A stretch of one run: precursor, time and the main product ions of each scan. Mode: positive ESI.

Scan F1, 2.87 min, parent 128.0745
BEGIN PEAKS
109.0990  100
END PEAKS

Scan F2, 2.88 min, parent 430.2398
BEGIN PEAKS
216.1155  99
258.9107  59
334.9674  100
366.0114  97
375.8916  30
397.1642  36
END PEAKS

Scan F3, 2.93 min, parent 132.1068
BEGIN PEAKS
86.0899  48
86.1035  61
87.1130  16
113.9701  11
124.0493  17
132.1029  100
END PEAKS

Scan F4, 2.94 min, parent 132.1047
BEGIN PEAKS
86.0874  69
86.1039  100
87.1160  33
101.0473  22
111.0143  24
111.0329  45
END PEAKS

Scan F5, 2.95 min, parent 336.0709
BEGIN PEAKS
109.1185  35
139.1245  27
140.0431  25
145.0328  8
236.9416  32
237.0094  22
254.0920  100
255.1089  37
256.0837  64
270.0952  45
319.2236  33
END PEAKS

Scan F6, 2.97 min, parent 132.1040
BEGIN PEAKS
86.0954  63
111.0163  13
114.9681  10
132.1043  100
END PEAKS

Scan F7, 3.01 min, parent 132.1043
BEGIN PEAKS
86.0734  19
86.0992  16
132.1042  100
END PEAKS

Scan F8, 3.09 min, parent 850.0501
BEGIN PEAKS
128.0578  14
129.1013  10
167.1045  7
227.9188  8
232.0659  9
234.9610  6
262.1033  7
274.0874  8
308.8106  5
366.7845  5
367.9462  10
390.9044  5
398.4557  3
404.8327  9
411.9735  3
418.9875  13
432.9171  8
453.8922  6
494.3293  9
538.7780  7
541.8288  7
543.2398  6
543.9546  7
553.9808  9
560.7003  7
583.9674  7
622.0382  6
623.7365  5
655.9798  12
675.9786  18
693.9658  6
694.0159  6
801.6658  3
807.9914  100
808.9871  28
826.4275  7
END PEAKS

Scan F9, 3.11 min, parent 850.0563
BEGIN PEAKS
132.1027  10
154.0211  10
160.1004  9
246.8893  12
251.8889  18
253.1435  8
277.9371  13
288.1195  13
298.9122  8
319.8825  8
319.9489  14
339.9025  12
359.9519  16
402.2532  15
423.7897  10
543.9716  10
549.7883  8
563.9184  7
589.3614  8
619.6647  9
620.8577  9
664.2413  12
717.4187  13
783.8627  11
786.0657  24
807.8589  11
807.9261  29
807.9946  100
808.0540  24
808.9662  18
808.9999  25
809.0645  7
809.5676  11
827.1752  17
842.2271  9
850.0687  83
END PEAKS

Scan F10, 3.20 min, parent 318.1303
BEGIN PEAKS
110.1011  20
123.1179  15
125.0522  13
133.0566  16
139.1266  10
145.0481  12
178.9494  10
185.0418  7
192.0894  10
201.0489  37
202.0524  10
203.0524  10
218.9711  6
219.0585  37
220.0748  9
235.9649  13
242.0111  8
245.0754  92
245.1334  9
246.0815  15
251.1248  17
273.0662  100
274.0691  15
311.9174  13
318.1256  66
END PEAKS

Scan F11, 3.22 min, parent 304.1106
BEGIN PEAKS
102.0500  23
139.1036  8
200.9528  8
201.0512  9
203.0602  100
211.1395  9
216.0392  4
218.8202  6
219.0405  13
219.0654  14
220.0623  10
235.9612  7
259.0537  27
285.1365  7
END PEAKS

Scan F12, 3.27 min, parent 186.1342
BEGIN PEAKS
114.9509  49
123.1110  28
126.9665  23
127.0912  33
145.9575  17
161.9733  51
163.1108  100
179.9810  28
181.9561  26
186.1358  19
END PEAKS

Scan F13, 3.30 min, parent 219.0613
BEGIN PEAKS
141.0066  93
159.0182  89
174.0830  51
179.1096  66
183.1032  46
201.0409  100
207.0531  56
END PEAKS

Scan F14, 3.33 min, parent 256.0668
BEGIN PEAKS
93.0772  17
115.0730  20
133.9639  28
135.9570  22
163.0100  24
163.9955  3
164.0335  26
165.9866  23
166.9502  23
190.9941  17
195.1129  26
207.0681  6
208.0058  17
213.9276  16
221.0977  21
224.0206  73
224.0396  100
232.9315  6
233.8892  16
256.0671  63
END PEAKS

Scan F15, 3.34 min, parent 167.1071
BEGIN PEAKS
81.0738  29
84.9538  32
85.0379  20
93.0717  31
105.0698  18
120.9446  4
167.1092  100
END PEAKS

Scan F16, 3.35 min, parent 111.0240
BEGIN PEAKS
83.0475  59
88.0049  60
98.9599  47
99.0134  100
109.0194  16
END PEAKS

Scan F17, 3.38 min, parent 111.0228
BEGIN PEAKS
87.0051  100
99.0197  77
100.0333  58
101.0120  62
END PEAKS

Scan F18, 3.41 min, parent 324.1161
BEGIN PEAKS
202.1144  100
203.0250  69
244.1226  12
267.2270  72
280.0564  30
281.9664  26
284.1091  52
317.9403  44
320.9695  33
END PEAKS

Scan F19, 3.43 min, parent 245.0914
BEGIN PEAKS
127.0444  11
145.0141  22
157.0727  8
163.0282  18
173.0941  8
173.1263  5
181.0364  7
181.0632  100
181.2330  5
182.0612  9
183.0595  13
199.0473  11
209.1832  7
225.0810  8
227.1264  5
235.9525  9
END PEAKS

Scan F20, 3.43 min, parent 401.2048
BEGIN PEAKS
154.0902  38
171.0402  9
171.1101  9
175.0094  8
201.0522  18
204.0874  12
212.0059  9
219.0573  11
257.0670  6
260.1187  7
269.0626  5
276.8861  9
283.1032  11
284.0854  6
309.0540  9
309.2081  6
311.0781  12
312.1088  6
327.6659  8
328.1522  8
329.1436  8
354.1240  7
355.1181  7
356.1454  100
357.1127  6
357.1431  11
358.1453  12
359.1726  3
378.0024  9
397.9551  7
401.2029  31
END PEAKS

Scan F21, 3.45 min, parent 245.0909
BEGIN PEAKS
123.0806  7
181.0607  100
193.1227  10
201.9653  7
217.0967  16
END PEAKS

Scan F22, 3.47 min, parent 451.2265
BEGIN PEAKS
155.0717  19
170.0868  18
173.0840  6
217.1073  100
218.1154  9
219.0473  4
235.1248  10
236.1292  12
241.0347  8
261.1297  7
266.8878  14
323.1745  24
324.9971  4
339.0145  9
361.8254  7
389.1592  6
389.1791  7
405.9202  6
411.7948  5
421.1467  6
433.2052  50
434.1849  9
434.2195  11
435.2272  7
436.4060  13
451.2261  7
END PEAKS

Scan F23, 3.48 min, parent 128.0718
BEGIN PEAKS
111.0427  27
128.0723  100
END PEAKS

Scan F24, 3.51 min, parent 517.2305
BEGIN PEAKS
198.0667  9
199.9907  10
202.1136  14
300.1135  100
300.2341  3
301.1050  23
515.1928  7
517.2322  29
END PEAKS

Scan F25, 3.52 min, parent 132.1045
BEGIN PEAKS
86.0982  61
110.0162  13
113.9837  4
132.1013  100
END PEAKS

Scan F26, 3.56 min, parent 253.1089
BEGIN PEAKS
123.0427  75
137.0534  28
137.9890  23
148.9796  47
169.1220  28
174.9739  38
179.0734  44
189.1327  28
199.0984  40
210.1838  38
211.9285  34
235.2042  25
253.1071  100
END PEAKS

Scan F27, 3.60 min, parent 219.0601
BEGIN PEAKS
128.0740  15
136.9228  22
175.0825  18
179.0104  21
184.0693  22
189.1222  13
194.9825  26
196.9273  12
201.0471  10
202.0722  24
212.9691  21
219.0562  100
END PEAKS

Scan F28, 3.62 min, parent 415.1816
BEGIN PEAKS
124.0749  9
154.0820  11
168.0693  21
184.0409  7
201.0521  19
203.0636  58
230.8505  8
269.0759  29
270.0746  15
271.0746  9
297.0588  4
325.0280  7
325.0670  84
326.0724  9
327.0719  9
339.8120  11
342.1221  7
349.0966  12
370.1234  100
371.0924  7
371.1439  20
372.1248  9
413.2661  7
413.2953  8
415.1823  78
END PEAKS

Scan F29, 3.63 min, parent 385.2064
BEGIN PEAKS
121.1014  20
157.0288  14
158.1364  23
165.0866  25
170.9213  16
214.8605  21
215.1245  24
235.0171  14
251.1343  16
260.9748  12
262.1713  20
270.2469  21
299.1127  20
335.0875  23
344.0232  14
349.1681  12
358.9735  20
367.3164  18
369.0974  24
385.2012  100
END PEAKS

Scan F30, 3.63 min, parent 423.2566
BEGIN PEAKS
94.0777  9
107.0712  6
121.0625  9
125.0600  8
169.1070  8
176.1219  7
190.1441  7
194.1032  7
199.1067  7
207.1304  7
211.1265  11
212.1156  10
224.1686  9
231.1480  4
241.1546  8
243.1694  9
246.1090  4
247.9671  7
267.1109  4
268.8396  9
293.9276  7
304.1959  7
307.1341  7
309.1890  8
315.1996  11
343.9546  7
351.3604  6
363.2166  100
364.1234  4
364.1476  9
364.2070  32
378.4565  7
382.8212  7
385.1857  8
401.4245  10
413.0658  7
END PEAKS

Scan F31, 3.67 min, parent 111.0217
BEGIN PEAKS
78.0003  32
88.0298  100
96.1043  25
98.9082  14
98.9590  52
106.0126  78
END PEAKS

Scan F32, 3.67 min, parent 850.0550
BEGIN PEAKS
157.0949  10
163.0563  12
196.0643  15
228.9038  8
245.0153  12
245.9352  10
260.1043  15
297.1732  13
344.1491  10
385.1819  9
390.9606  13
391.9481  11
436.9392  13
440.9211  9
445.7611  8
451.9472  12
471.9716  11
520.3011  9
543.9885  14
546.7173  13
563.9630  9
565.9995  10
588.2711  10
589.9962  8
622.3550  12
634.9585  10
655.9730  13
674.7792  17
675.9706  31
676.0237  9
697.0089  10
748.3118  8
807.9401  45
808.0110  100
847.2845  14
850.0463  37
END PEAKS

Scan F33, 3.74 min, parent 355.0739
BEGIN PEAKS
129.9896  19
137.1288  18
169.0611  22
181.1252  32
193.1359  28
197.0600  37
217.1280  48
227.0530  17
228.0952  18
233.8974  12
245.0978  21
256.0914  32
257.0840  21
261.0192  100
262.1688  33
273.0829  13
273.1772  34
292.8937  29
308.1814  19
309.2265  25
310.3612  8
332.1661  23
332.9562  21
338.0287  27
339.0462  24
350.8830  21
353.2345  53
END PEAKS

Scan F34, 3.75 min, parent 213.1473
BEGIN PEAKS
136.9207  89
172.9766  72
173.1510  78
177.0894  100
194.1216  21
197.1114  22
END PEAKS

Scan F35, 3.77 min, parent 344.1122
BEGIN PEAKS
126.0563  40
171.0446  37
181.0856  28
183.0275  36
184.0376  39
185.0536  30
186.0590  35
187.0946  27
201.0524  19
202.1065  46
219.0618  100
220.0617  33
227.1290  29
245.1533  28
261.8190  38
262.9880  26
271.0537  74
289.8107  22
298.1735  30
299.0530  39
299.1257  36
304.8243  32
307.2575  29
342.2931  41
END PEAKS

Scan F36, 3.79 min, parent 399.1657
BEGIN PEAKS
115.9662  6
143.0724  6
169.0625  7
260.8190  7
267.9845  4
311.1321  3
313.0322  7
335.0250  6
350.8183  6
377.0008  6
378.8174  4
386.6832  3
397.2020  4
399.1604  100
END PEAKS

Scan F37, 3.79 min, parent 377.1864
BEGIN PEAKS
111.0446  69
115.0750  48
117.9950  38
143.0705  65
147.0712  29
155.0654  57
156.0746  21
161.0779  5
173.0844  100
202.1070  31
202.8686  34
209.1103  33
217.1025  24
217.1557  25
218.1053  20
219.1146  36
233.1912  48
249.1374  43
249.9106  38
250.1286  25
262.8841  24
277.9601  34
297.0879  37
309.1262  27
342.1969  18
345.1646  29
END PEAKS

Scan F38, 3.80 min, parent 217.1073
BEGIN PEAKS
131.9525  95
140.0868  100
155.0669  83
174.0843  53
176.9683  67
183.0925  74
193.9559  67
END PEAKS

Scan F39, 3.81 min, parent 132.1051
BEGIN PEAKS
86.0998  77
91.0242  4
111.0249  14
112.0196  14
132.1035  100
END PEAKS

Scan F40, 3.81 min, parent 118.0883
BEGIN PEAKS
118.0845  100
118.3811  11
END PEAKS

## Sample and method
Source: Homo sapiens
Mass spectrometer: maXis
Preparation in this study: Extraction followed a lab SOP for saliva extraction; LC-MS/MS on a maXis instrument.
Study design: Cultures of human cells and their media were analysed by LC-MS on a maXis instrument.
Run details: method: maXis; material: cell culture
Dataset: Human cell cultures
Repository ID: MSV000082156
